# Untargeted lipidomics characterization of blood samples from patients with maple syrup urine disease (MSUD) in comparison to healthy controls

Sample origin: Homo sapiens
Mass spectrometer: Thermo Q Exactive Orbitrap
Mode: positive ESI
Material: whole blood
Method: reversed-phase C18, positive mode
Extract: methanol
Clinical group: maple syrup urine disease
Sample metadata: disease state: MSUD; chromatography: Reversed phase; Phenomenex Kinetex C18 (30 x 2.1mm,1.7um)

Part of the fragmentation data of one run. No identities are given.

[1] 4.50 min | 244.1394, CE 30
m/z 101.0088 intensidad 24
m/z 119.0194 intensidad 100
m/z 137.0297 intensidad 31
m/z 142.0348 intensidad 45
m/z 160.0457 intensidad 34
m/z 161.0662 intensidad 69
m/z 176.8707 intensidad 18
m/z 179.0762 intensidad 74
m/z 226.1794 intensidad 34

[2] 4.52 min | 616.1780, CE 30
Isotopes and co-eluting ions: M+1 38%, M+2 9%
m/z 61.4811 intensidad 23
m/z 90.3934 intensidad 28
m/z 91.5494 intensidad 58
m/z 91.5555 intensidad 100
m/z 123.8487 intensidad 27
m/z 134.6046 intensidad 28
m/z 144.6408 intensidad 32
m/z 305.2889 intensidad 29
m/z 337.0020 intensidad 27

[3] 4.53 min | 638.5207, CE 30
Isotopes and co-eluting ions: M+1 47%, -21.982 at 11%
m/z 197.2084 intensidad 91
m/z 289.9624 intensidad 82
m/z 436.0888 intensidad 89
m/z 493.4980 intensidad 85
m/z 530.3424 intensidad 100
m/z 616.3214 intensidad 91

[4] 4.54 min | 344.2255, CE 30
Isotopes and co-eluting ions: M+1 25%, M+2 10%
m/z 90.9009 intensidad 4
m/z 141.8204 intensidad 4
m/z 207.1434 intensidad 5
m/z 241.2353 intensidad 12
m/z 284.2944 intensidad 100

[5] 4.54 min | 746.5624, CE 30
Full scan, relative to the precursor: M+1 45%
m/z 85.9951 intensidad 46
m/z 89.0605 intensidad 100
m/z 98.9519 intensidad 62
m/z 111.0802 intensidad 58
m/z 160.1054 intensidad 56
m/z 251.9257 intensidad 57
m/z 525.2424 intensidad 64

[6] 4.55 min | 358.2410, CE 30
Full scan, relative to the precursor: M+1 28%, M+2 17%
m/z 51.9215 intensidad 60
m/z 76.0910 intensidad 68
m/z 99.0724 intensidad 73
m/z 237.0137 intensidad 100

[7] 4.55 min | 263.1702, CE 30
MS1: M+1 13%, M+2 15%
m/z 84.9110 intensidad 11
m/z 101.0087 intensidad 25
m/z 119.0191 intensidad 100
m/z 137.0290 intensidad 28
m/z 161.0408 intensidad 24
m/z 161.0657 intensidad 89
m/z 179.0763 intensidad 57

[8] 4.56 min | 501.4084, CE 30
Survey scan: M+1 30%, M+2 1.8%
m/z 88.1128 intensidad 88
m/z 102.1282 intensidad 100

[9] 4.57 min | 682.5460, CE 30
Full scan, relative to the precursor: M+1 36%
m/z 62.9576 intensidad 58
m/z 89.0601 intensidad 100
m/z 111.0954 intensidad 57
m/z 289.9187 intensidad 86
m/z 329.2870 intensidad 83
m/z 480.6562 intensidad 74
m/z 587.0787 intensidad 81

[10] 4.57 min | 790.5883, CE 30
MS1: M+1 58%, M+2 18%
m/z 73.3506 intensidad 73
m/z 74.9235 intensidad 75
m/z 89.4680 intensidad 73
m/z 91.5522 intensidad 100
m/z 108.5846 intensidad 97
m/z 121.4888 intensidad 93
m/z 169.2804 intensidad 79
m/z 184.9614 intensidad 89
m/z 185.4775 intensidad 99
m/z 192.3444 intensidad 79
m/z 773.2835 intensidad 98

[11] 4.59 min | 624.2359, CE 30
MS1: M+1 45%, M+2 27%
m/z 65.0773 intensidad 43
m/z 88.1131 intensidad 60
m/z 225.0427 intensidad 87
m/z 239.0947 intensidad 63
m/z 299.0633 intensidad 100
m/z 304.9070 intensidad 60
m/z 307.2386 intensidad 64
m/z 523.1602 intensidad 55
m/z 586.7728 intensidad 66

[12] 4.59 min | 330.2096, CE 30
m/z 62.8369 intensidad 22
m/z 80.8792 intensidad 30
m/z 91.5546 intensidad 100
m/z 119.2401 intensidad 26
m/z 120.8673 intensidad 29
m/z 162.5184 intensidad 27
m/z 176.7106 intensidad 26
m/z 261.6685 intensidad 34
m/z 281.1368 intensidad 31

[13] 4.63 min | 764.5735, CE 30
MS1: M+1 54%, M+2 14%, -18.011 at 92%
m/z 58.9675 intensidad 9
m/z 102.1282 intensidad 100
m/z 112.9911 intensidad 9
m/z 137.0002 intensidad 10
m/z 151.0524 intensidad 10
m/z 560.7429 intensidad 14
m/z 591.2382 intensidad 11

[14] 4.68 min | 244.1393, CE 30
m/z 51.9782 intensidad 18
m/z 101.0090 intensidad 34
m/z 117.9045 intensidad 21
m/z 119.0192 intensidad 96
m/z 137.0292 intensidad 60
m/z 142.0352 intensidad 78
m/z 161.0660 intensidad 100
m/z 179.0763 intensidad 62
m/z 203.0524 intensidad 21

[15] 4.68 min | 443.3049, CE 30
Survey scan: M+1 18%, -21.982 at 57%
m/z 59.0612 intensidad 100
m/z 66.9399 intensidad 23
m/z 148.9184 intensidad 23
m/z 378.3439 intensidad 26

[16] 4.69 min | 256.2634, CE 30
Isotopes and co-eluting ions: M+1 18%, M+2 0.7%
m/z 52.0462 intensidad 6
m/z 98.1147 intensidad 7
m/z 111.9718 intensidad 7
m/z 194.0091 intensidad 16
m/z 196.0637 intensidad 15
m/z 256.2630 intensidad 100

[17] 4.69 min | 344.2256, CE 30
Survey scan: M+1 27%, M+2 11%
m/z 91.5540 intensidad 11
m/z 110.5912 intensidad 4
m/z 241.2362 intensidad 12
m/z 284.2946 intensidad 100

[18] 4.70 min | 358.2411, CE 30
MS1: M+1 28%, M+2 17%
m/z 54.6089 intensidad 25
m/z 90.5900 intensidad 30
m/z 91.5505 intensidad 100
m/z 91.5568 intensidad 100
m/z 98.4152 intensidad 31
m/z 114.3716 intensidad 36
m/z 115.7413 intensidad 33
m/z 144.3973 intensidad 37
m/z 188.3967 intensidad 35
m/z 220.1283 intensidad 41

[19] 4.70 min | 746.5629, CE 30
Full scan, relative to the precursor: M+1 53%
m/z 71.0863 intensidad 100
m/z 83.0089 intensidad 73
m/z 98.9478 intensidad 81
m/z 141.1595 intensidad 97
m/z 240.1532 intensidad 87
m/z 705.0451 intensidad 95

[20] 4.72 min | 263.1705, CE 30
m/z 70.9050 intensidad 9
m/z 97.0877 intensidad 9
m/z 101.0092 intensidad 20
m/z 119.0193 intensidad 95
m/z 132.1382 intensidad 13
m/z 137.0296 intensidad 27
m/z 161.0401 intensidad 23
m/z 161.0659 intensidad 100
m/z 179.0518 intensidad 17
m/z 179.0762 intensidad 61
m/z 258.2492 intensidad 11

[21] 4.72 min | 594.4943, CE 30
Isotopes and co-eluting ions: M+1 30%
m/z 51.9473 intensidad 75
m/z 82.9420 intensidad 86
m/z 88.0682 intensidad 94
m/z 405.9520 intensidad 100

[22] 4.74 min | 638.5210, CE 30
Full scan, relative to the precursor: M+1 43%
m/z 89.0603 intensidad 100
m/z 103.8585 intensidad 86
m/z 107.8467 intensidad 77
m/z 423.4717 intensidad 83

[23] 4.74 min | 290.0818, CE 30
m/z 64.0106 intensidad 10
m/z 96.0939 intensidad 10
m/z 169.0849 intensidad 14
m/z 187.9764 intensidad 16
m/z 205.9875 intensidad 100
m/z 230.2453 intensidad 12

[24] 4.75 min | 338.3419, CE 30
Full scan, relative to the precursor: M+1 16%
m/z 54.0653 intensidad 43
m/z 70.0954 intensidad 46
m/z 83.0862 intensidad 63
m/z 109.0855 intensidad 62
m/z 140.0303 intensidad 59
m/z 256.2667 intensidad 100
m/z 294.6991 intensidad 59
m/z 338.3411 intensidad 90

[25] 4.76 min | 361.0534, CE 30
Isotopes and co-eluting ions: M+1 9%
m/z 59.4864 intensidad 19
m/z 75.1629 intensidad 19
m/z 91.5547 intensidad 100
m/z 127.6028 intensidad 17
m/z 179.6344 intensidad 22
m/z 232.3973 intensidad 20
m/z 315.0845 intensidad 22
m/z 330.6801 intensidad 24
m/z 338.1139 intensidad 19

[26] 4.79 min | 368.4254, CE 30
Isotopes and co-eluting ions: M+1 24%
m/z 54.0784 intensidad 5
m/z 60.9252 intensidad 5
m/z 127.8461 intensidad 7
m/z 198.2238 intensidad 7
m/z 215.9552 intensidad 6
m/z 309.2785 intensidad 15
m/z 368.4244 intensidad 100

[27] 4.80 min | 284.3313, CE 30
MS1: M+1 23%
m/z 62.0128 intensidad 3
m/z 242.8782 intensidad 5
m/z 284.3306 intensidad 100

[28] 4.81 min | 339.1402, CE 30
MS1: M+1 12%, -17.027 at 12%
m/z 64.0573 intensidad 14
m/z 83.0867 intensidad 17
m/z 98.9762 intensidad 24
m/z 110.0950 intensidad 17
m/z 116.9873 intensidad 17
m/z 160.0607 intensidad 87
m/z 177.0875 intensidad 100
m/z 181.2078 intensidad 18
m/z 192.7757 intensidad 16
m/z 194.8243 intensidad 16
m/z 339.1411 intensidad 20

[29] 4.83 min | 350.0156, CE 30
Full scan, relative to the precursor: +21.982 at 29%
m/z 86.0602 intensidad 19
m/z 190.0158 intensidad 30
m/z 190.0516 intensidad 100
m/z 220.0250 intensidad 23
m/z 262.0377 intensidad 23
m/z 306.0259 intensidad 31

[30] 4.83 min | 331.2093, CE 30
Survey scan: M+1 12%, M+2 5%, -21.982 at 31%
m/z 98.9846 intensidad 10
m/z 128.0880 intensidad 8
m/z 164.1155 intensidad 9
m/z 203.1665 intensidad 9
m/z 212.9002 intensidad 9
m/z 331.2083 intensidad 100
